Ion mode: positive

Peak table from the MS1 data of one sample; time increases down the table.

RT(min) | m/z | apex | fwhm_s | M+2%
9.92 | 141.957 | 3.6e1 | 9 | -
9.94 | 623.272 | 3.6e1 | 13 | -
9.95 | 245.877 | 3.0e1 | 3 | -
9.96 | 113.013 | 3.5e1 | 7 | -
9.98 | 142.992 | 3.9e1 | 7 | -
9.99 | 318.292 | 5.8e1 | 8 | -
10.00 | 186.973 | 6.7e1 | 5 | -
10.00 | 415.203 | 3.3e1 | 4 | -
10.00 | 1041.779 | 3.5e1 | 7 | -
10.01 | 186.978 | 6.1e1 | 8 | -
10.02 | 1041.294 | 4.9e1 | 20 | -
10.02 | 199.165 | 4.1e1 | 11 | -
10.03 | 135.114 | 8.8e1 | 27 | -
10.03 | 1045.789 | 4.1e1 | 25 | -
10.03 | 210.186 | 3.1e1 | 3 | -
10.04 | 191.175 | 1.1e2 | 28 | -
10.04 | 367.134 | 3.0e1 | 9 | -
10.05 | 111.116 | 6.3e1 | 10 | -
10.05 | 1045.044 | 5.0e1 | 13 | -
10.05 | 153.125 | 4.3e1 | 18 | -
10.05 | 928.347 | 3.9e1 | 7 | -
10.05 | 332.270 | 3.1e1 | 6 | -
10.06 | 1045.289 | 5.8e1 | 26 | -
10.07 | 1041.538 | 4.7e1 | 17 | -
10.07 | 187.921 | 3.0e1 | 6 | -
10.08 | 353.201 | 7.3e1 | 17 | -
10.08 | 1045.538 | 5.2e1 | 17 | -
10.09 | 141.978 | 3.4e1 | 4 | -
10.10 | 140.991 | 9.0e1 | 9 | -
10.10 | 346.286 | 6.7e1 | 11 | -
10.11 | 338.230 | 4.6e1 | 16 | -
10.11 | 178.985 | 3.8e1 | 9 | -
10.11 | 243.878 | 7.1e1 | 20 | -
10.12 | 381.253 | 6.8e1 | 10 | -
10.12 | 318.290 | 5.8e1 | 15 | -
10.12 | 245.875 | 3.6e1 | 11 | -
10.13 | 145.952 | 9.6e1 | 66 | -
10.13 | 133.929 | 4.3e1 | 9 | -
10.13 | 101.070 | 4.2e1 | 16 | -
10.13 | 1041.039 | 3.8e1 | 18 | -
10.13 | 142.991 | 3.0e1 | 4 | -
10.14 | 381.249 | 6.9e1 | 9 | -
10.16 | 140.986 | 9.3e1 | 5 | -
10.16 | 254.212 | 4.5e1 | 14 | -
10.17 | 142.986 | 3.5e1 | 6 | -
10.17 | 376.295 | 3.3e1 | 12 | -
10.18 | 113.014 | 3.7e1 | 8 | -
10.18 | 153.123 | 3.3e1 | 22 | -
10.19 | 346.288 | 5.8e1 | 6 | -
10.20 | 141.955 | 3.4e1 | 12 | -
10.21 | 1045.034 | 3.9e1 | 4 | -
10.22 | 1049.044 | 3.9e1 | 19 | -
10.22 | 162.985 | 3.0e1 | 12 | -
10.22 | 141.986 | 3.8e1 | 3 | -
10.22 | 417.166 | 3.0e1 | 4 | -
10.23 | 147.930 | 8.3e1 | 6 | -
10.23 | 623.265 | 3.5e1 | 7 | -
10.24 | 1044.795 | 3.7e1 | 26 | -
10.24 | 213.142 | 3.0e1 | 4 | -
10.26 | 1049.288 | 3.7e1 | 12 | -
10.27 | 622.262 | 6.8e1 | 24 | -
10.27 | 381.245 | 5.7e1 | 7 | -
10.27 | 1049.278 | 3.7e1 | 8 | -
10.27 | 209.183 | 7.6e1 | 10 | -
10.27 | 113.962 | 4.5e1 | 16 | -
10.28 | 111.116 | 5.4e1 | 15 | -
10.28 | 1045.040 | 4.4e1 | 13 | -
10.29 | 346.284 | 5.9e1 | 11 | -
10.29 | 142.984 | 3.8e1 | 8 | -
10.30 | 338.230 | 4.0e1 | 10 | -
10.30 | 100.956 | 3.4e1 | 29 | -
10.31 | 1049.540 | 3.1e1 | 20 | -
10.31 | 1041.033 | 3.0e1 | 6 | -
10.32 | 354.269 | 3.3e1 | 6 | -
10.32 | 199.166 | 3.1e1 | 10 | -
10.32 | 185.918 | 3.0e1 | 8 | -
10.33 | 140.988 | 1.0e2 | 5 | -
10.33 | 245.873 | 3.5e1 | 10 | -
10.35 | 147.931 | 1.0e2 | 33 | -
10.35 | 316.311 | 4.5e1 | 16 | -
10.36 | 381.253 | 6.8e1 | 10 | -
10.36 | 178.990 | 3.8e1 | 11 | -
10.36 | 174.956 | 3.0e1 | 4 | -
10.37 | 142.988 | 3.5e1 | 5 | -
10.37 | 114.956 | 3.3e1 | 17 | -
10.38 | 353.200 | 4.4e1 | 4 | -
10.39 | 316.314 | 6.0e1 | 9 | -
10.39 | 209.187 | 4.1e1 | 5 | -
10.40 | 293.203 | 5.1e1 | 12 | -
10.44 | 518.315 | 5.9e1 | 23 | -
10.46 | 154.963 | 5.1e1 | 36 | -
10.46 | 141.986 | 3.4e1 | 6 | -
10.47 | 140.991 | 7.8e1 | 7 | -
10.47 | 142.985 | 3.6e1 | 11 | -
10.47 | 156.987 | 3.0e1 | 15 | -
10.49 | 1041.291 | 3.4e1 | 13 | -
10.49 | 158.958 | 3.2e1 | 8 | -
10.49 | 1041.051 | 3.2e1 | 11 | -
10.52 | 1045.043 | 3.4e1 | 10 | -
10.53 | 178.988 | 3.3e1 | 12 | -
